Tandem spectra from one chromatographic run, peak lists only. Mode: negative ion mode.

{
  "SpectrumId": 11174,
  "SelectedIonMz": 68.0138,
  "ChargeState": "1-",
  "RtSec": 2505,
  "msms": [[50.0030, 575], [65.9980, 18], [68.0138, 1000]]
}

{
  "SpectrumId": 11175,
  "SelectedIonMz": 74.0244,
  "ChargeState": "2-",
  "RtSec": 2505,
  "msms": [[50.9078, 25], [55.2892, 23], [57.9929, 578], [58.0054, 128], [61.3056, 25], [65.4938, 27], [65.8089, 24], [66.4464, 27], [66.5251, 24], [68.5918, 23], [71.1445, 25], [74.0244, 1000], [77.6649, 24], [90.5160, 25], [91.6331, 36]]
}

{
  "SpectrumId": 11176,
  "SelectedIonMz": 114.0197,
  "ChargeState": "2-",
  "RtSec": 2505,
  "msms": [[50.1387, 30], [52.0186, 88], [59.6058, 30], [65.7166, 31], [72.0086, 184], [72.0861, 35], [72.9928, 185], [86.7145, 34], [89.4564, 31], [91.3802, 35], [91.4364, 32], [96.0091, 1000], [114.0197, 308]]
}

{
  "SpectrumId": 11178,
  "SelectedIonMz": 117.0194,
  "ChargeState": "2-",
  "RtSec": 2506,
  "msms": [[59.0133, 40], [73.0291, 1000], [99.0088, 107], [117.0194, 287]]
}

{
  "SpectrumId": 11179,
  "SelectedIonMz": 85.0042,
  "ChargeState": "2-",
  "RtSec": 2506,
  "msms": [[52.1786, 8], [57.9928, 69], [61.5395, 8], [65.5803, 8], [79.4498, 10], [85.0041, 1000]]
}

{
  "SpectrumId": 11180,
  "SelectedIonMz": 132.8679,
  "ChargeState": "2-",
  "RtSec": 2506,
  "msms": [[59.0132, 20], [71.0135, 182], [72.9928, 44], [76.9697, 24], [89.0243, 22], [115.0037, 382], [132.8680, 1000]]
}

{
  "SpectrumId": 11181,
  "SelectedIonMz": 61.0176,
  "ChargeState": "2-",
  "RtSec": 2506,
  "msms": [[60.9881, 110], [60.9926, 63], [61.0176, 1000]]
}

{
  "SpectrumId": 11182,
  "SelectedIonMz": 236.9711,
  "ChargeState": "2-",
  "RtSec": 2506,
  "msms": [[59.0133, 1000], [133.9681, 107], [177.9580, 78], [194.9819, 54]]
}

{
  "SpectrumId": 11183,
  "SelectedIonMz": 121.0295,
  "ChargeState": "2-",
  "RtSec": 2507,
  "msms": [[50.4071, 10], [56.5209, 11], [56.6690, 10], [57.2663, 10], [61.4957, 11], [74.7499, 11], [91.6322, 12], [93.0345, 27], [121.0296, 1000], [123.5659, 13], [126.6667, 12], [127.5453, 11], [131.3954, 10], [132.0832, 12]]
}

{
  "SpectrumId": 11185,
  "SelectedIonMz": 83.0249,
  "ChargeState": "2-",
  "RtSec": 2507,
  "msms": [[53.3126, 20], [54.1070, 25], [56.9910, 27], [58.1811, 21], [59.5489, 24], [64.6466, 27], [65.0140, 181], [65.1603, 23], [65.9979, 46], [66.4898, 26], [68.0011, 31], [77.5051, 26], [81.0343, 65], [83.0249, 1000], [91.6329, 37]]
}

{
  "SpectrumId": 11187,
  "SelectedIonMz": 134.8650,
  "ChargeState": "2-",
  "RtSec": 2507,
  "msms": [[76.9696, 8], [117.0013, 6], [134.8655, 1000]]
}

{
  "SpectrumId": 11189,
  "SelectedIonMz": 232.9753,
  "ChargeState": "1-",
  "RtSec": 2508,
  "msms": [[59.0133, 1000], [188.9857, 59]]
}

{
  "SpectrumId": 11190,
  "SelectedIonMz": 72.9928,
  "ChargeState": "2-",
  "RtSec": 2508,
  "msms": [[53.6795, 9], [55.8807, 10], [57.0033, 9], [63.4314, 12], [68.3477, 10], [69.6952, 10], [70.8732, 10], [70.9776, 10], [72.9927, 1000], [74.8223, 9], [86.3810, 13]]
}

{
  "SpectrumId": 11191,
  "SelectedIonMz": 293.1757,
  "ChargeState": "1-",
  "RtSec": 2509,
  "msms": [[71.0135, 68], [192.1158, 30], [220.1470, 455], [221.1548, 1000], [236.1055, 795]]
}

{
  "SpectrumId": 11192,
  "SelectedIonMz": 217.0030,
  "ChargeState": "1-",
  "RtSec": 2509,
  "msms": [[59.0133, 1000], [174.9926, 444], [217.0029, 74]]
}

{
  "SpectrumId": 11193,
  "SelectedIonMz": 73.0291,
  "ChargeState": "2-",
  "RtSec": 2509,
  "msms": [[55.1388, 9], [65.0868, 10], [67.9756, 10], [70.6742, 12], [73.0291, 1000], [86.7340, 12], [87.6534, 13], [87.6561, 11]]
}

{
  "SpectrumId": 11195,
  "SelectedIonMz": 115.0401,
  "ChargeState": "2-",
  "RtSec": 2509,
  "msms": [[59.0133, 222], [71.0134, 38], [71.0498, 1000], [73.0403, 269], [97.0294, 110], [115.0401, 623]]
}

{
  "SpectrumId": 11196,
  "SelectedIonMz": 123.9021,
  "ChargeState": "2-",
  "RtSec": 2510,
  "msms": [[52.0135, 5], [69.3739, 6], [74.5626, 5], [78.3949, 7], [82.4897, 5], [91.6324, 8], [112.2033, 5], [120.4903, 6], [123.9022, 1000], [131.0482, 6]]
}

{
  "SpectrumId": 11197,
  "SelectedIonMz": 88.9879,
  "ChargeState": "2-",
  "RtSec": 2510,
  "msms": [[52.8179, 44], [59.0133, 1000], [60.9925, 209], [65.1708, 41], [71.0135, 53], [72.3408, 42], [72.3426, 39], [73.0461, 48], [74.8926, 37], [76.7524, 43], [81.0826, 39], [83.1177, 45], [88.9880, 106], [102.9593, 48]]
}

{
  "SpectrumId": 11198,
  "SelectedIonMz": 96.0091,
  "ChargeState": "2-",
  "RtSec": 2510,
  "msms": [[50.0029, 47], [52.0186, 213], [55.3382, 30], [56.1172, 36], [61.4743, 36], [68.0138, 471], [71.6033, 33], [75.2133, 41], [77.9693, 462], [83.5471, 42], [85.2498, 36], [89.7910, 38], [96.0090, 1000], [112.5620, 37]]
}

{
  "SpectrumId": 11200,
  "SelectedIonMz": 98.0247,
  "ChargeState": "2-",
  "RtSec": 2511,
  "msms": [[68.0138, 5], [70.0294, 18], [80.0139, 7], [98.0248, 1000]]
}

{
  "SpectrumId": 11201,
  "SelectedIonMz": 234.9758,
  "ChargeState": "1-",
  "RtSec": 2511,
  "msms": [[59.0133, 1000], [131.9728, 84], [151.0765, 122], [175.9626, 65]]
}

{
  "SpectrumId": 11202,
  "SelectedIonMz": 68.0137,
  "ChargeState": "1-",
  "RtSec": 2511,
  "msms": [[50.0030, 551], [65.9980, 26], [68.0137, 1000]]
}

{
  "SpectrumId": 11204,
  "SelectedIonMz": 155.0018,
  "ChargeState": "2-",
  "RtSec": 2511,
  "msms": [[66.0891, 393], [66.1410, 429], [69.0342, 461], [70.6981, 423], [71.4708, 391], [74.9879, 513], [81.1533, 448], [81.9501, 577], [83.5290, 484], [84.0453, 987], [88.8592, 442], [90.9012, 440], [96.0094, 528], [96.9697, 619], [99.6663, 495], [102.0068, 432], [109.9709, 485], [111.0566, 584], [113.0608, 1000], [124.3386, 490], [168.8287, 467], [172.9582, 577]]
}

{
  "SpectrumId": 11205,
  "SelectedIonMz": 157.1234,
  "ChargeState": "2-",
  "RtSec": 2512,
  "msms": [[52.0964, 5], [57.0340, 7], [59.0132, 8], [59.3185, 5], [59.5070, 6], [73.0291, 7], [75.0084, 15], [77.5574, 6], [88.3596, 6], [89.0590, 7], [91.6325, 9], [94.4279, 6], [95.2402, 7], [97.0658, 32], [108.4850, 7], [109.5685, 6], [111.0816, 6], [111.3648, 6], [112.9228, 12], [113.0606, 11], [113.0971, 26], [123.7319, 6], [139.0766, 15], [157.1235, 1000]]
}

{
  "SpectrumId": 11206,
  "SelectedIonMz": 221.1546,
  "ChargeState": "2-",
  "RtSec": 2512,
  "msms": [[59.0132, 21], [121.0295, 77], [123.9021, 200], [178.9840, 10], [202.8873, 7], [221.1548, 1000]]
}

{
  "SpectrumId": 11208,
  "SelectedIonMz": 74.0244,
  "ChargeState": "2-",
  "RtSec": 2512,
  "msms": [[57.9929, 748], [58.0054, 197], [74.0244, 1000]]
}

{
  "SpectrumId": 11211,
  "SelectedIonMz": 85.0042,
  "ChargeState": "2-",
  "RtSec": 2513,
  "msms": [[52.5606, 6], [54.8724, 6], [55.3393, 8], [57.9929, 102], [62.5683, 7], [63.3090, 6], [65.2667, 7], [67.4829, 8], [69.0609, 7], [82.5334, 7], [85.0042, 1000], [89.1035, 8], [90.6326, 8], [96.0827, 8], [97.2923, 7], [104.0836, 7]]
}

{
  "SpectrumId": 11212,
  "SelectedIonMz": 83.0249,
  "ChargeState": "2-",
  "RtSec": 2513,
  "msms": [[56.9821, 6], [58.4361, 7], [65.0141, 136], [65.6227, 6], [65.9980, 42], [66.9587, 9], [68.0011, 50], [71.6382, 6], [74.5475, 7], [81.0342, 10], [83.0249, 1000], [84.9156, 6], [89.9540, 8], [91.6328, 10], [94.4652, 6], [98.1789, 6], [101.5792, 6], [103.0034, 6], [103.4535, 6]]
}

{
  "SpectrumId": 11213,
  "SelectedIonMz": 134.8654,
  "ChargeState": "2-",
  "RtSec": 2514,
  "msms": [[134.8655, 1000], [134.9756, 6], [135.0452, 16]]
}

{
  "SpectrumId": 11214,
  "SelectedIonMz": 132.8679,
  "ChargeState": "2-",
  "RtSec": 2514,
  "msms": [[59.0132, 7], [71.0134, 10], [76.9697, 8], [115.0037, 21], [132.8680, 1000]]
}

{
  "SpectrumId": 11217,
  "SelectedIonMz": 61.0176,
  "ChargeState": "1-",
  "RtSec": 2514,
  "msms": [[60.9881, 56], [60.9926, 31], [61.0176, 1000]]
}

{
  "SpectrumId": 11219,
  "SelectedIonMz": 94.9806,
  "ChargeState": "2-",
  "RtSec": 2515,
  "msms": [[68.0138, 87], [76.9697, 1000], [94.9806, 562]]
}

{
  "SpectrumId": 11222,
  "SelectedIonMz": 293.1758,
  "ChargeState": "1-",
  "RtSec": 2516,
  "msms": [[71.0134, 68], [192.1156, 41], [220.1470, 447], [221.1548, 1000], [236.1055, 743]]
}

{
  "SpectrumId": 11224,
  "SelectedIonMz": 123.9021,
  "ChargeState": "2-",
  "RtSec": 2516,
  "msms": [[82.0409, 10], [123.9021, 1000]]
}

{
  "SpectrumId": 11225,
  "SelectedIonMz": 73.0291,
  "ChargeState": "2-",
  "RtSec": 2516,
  "msms": [[50.0039, 8], [50.4518, 8], [51.6095, 9], [53.7671, 10], [55.2401, 9], [57.8167, 9], [60.0342, 10], [61.9517, 9], [73.0291, 1000], [79.6057, 10], [83.8883, 10], [85.6490, 12], [85.9106, 10], [87.9909, 10]]
}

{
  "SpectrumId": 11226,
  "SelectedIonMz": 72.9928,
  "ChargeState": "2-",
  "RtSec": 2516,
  "msms": [[50.6659, 24], [52.5953, 27], [53.6017, 26], [54.5101, 23], [56.4260, 26], [61.4963, 29], [68.5497, 31], [69.8303, 26], [72.9927, 1000]]
}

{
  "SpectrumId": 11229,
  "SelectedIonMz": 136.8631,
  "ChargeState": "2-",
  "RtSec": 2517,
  "msms": [[59.0133, 42], [67.0296, 11], [82.0296, 6], [92.9770, 46], [93.0345, 21], [94.9804, 8], [109.0407, 6], [119.0253, 11], [136.8629, 1000]]
}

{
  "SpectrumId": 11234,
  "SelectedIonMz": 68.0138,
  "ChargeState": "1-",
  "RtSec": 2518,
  "msms": [[50.0029, 550], [65.9980, 29], [68.0137, 1000]]
}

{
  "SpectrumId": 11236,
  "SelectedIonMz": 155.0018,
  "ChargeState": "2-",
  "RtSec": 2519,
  "msms": [[59.0133, 405], [60.4014, 183], [62.4553, 167], [66.0092, 176], [73.4782, 172], [82.1756, 151], [86.1337, 157], [90.7948, 154], [91.4120, 165], [91.6316, 220], [91.6341, 296], [96.0091, 173], [111.0561, 191], [113.0607, 397], [124.4957, 195], [129.7954, 174], [137.0605, 226], [140.9575, 178], [143.5667, 167], [172.9579, 1000]]
}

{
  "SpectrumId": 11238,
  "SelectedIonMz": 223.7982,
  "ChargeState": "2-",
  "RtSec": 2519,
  "msms": [[123.9021, 1000], [125.8999, 845], [126.0562, 33], [223.7984, 276]]
}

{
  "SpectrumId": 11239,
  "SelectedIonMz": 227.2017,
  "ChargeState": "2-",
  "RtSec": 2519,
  "msms": [[59.0132, 14], [125.8999, 62], [127.8975, 79], [166.9108, 5], [227.2018, 1000]]
}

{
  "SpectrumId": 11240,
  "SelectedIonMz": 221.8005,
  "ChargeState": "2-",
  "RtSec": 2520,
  "msms": [[123.9021, 1000], [221.8006, 131]]
}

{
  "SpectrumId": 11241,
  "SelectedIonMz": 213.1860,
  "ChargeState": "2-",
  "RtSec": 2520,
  "msms": [[114.9363, 292], [123.9021, 89], [213.1861, 1000]]
}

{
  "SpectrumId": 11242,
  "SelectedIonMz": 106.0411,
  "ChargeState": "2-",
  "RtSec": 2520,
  "msms": [[64.0188, 107], [65.0140, 125], [84.9641, 5], [106.0411, 1000]]
}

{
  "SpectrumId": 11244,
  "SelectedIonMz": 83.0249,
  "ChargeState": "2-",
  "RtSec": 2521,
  "msms": [[65.0140, 114], [65.9980, 29], [68.0011, 61], [81.0343, 9], [83.0249, 1000]]
}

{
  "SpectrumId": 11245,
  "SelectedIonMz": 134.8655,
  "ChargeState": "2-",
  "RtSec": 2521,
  "msms": [[134.8654, 1000], [135.0452, 7]]
}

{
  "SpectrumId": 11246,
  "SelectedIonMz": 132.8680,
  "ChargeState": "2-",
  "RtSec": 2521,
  "msms": [[132.8679, 1000], [132.9294, 13]]
}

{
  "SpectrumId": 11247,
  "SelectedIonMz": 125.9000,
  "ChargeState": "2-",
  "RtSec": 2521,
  "msms": [[125.8998, 1000], [126.0309, 9]]
}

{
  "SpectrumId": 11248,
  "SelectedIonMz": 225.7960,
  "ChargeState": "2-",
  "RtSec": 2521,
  "msms": [[123.9021, 285], [125.8999, 1000], [127.8975, 289], [225.7960, 229]]
}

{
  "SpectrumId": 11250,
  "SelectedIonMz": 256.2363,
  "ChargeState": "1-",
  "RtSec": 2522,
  "msms": [[256.2365, 1000]]
}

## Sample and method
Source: Mus musculus
Mass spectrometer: Thermo Exactive Plus Orbitrap
Method: HILIC, negative mode
Treatment: cystine starvation
Time: 9 h
Genotype: wild type
Material: bone marrow-derived macrophages
Sample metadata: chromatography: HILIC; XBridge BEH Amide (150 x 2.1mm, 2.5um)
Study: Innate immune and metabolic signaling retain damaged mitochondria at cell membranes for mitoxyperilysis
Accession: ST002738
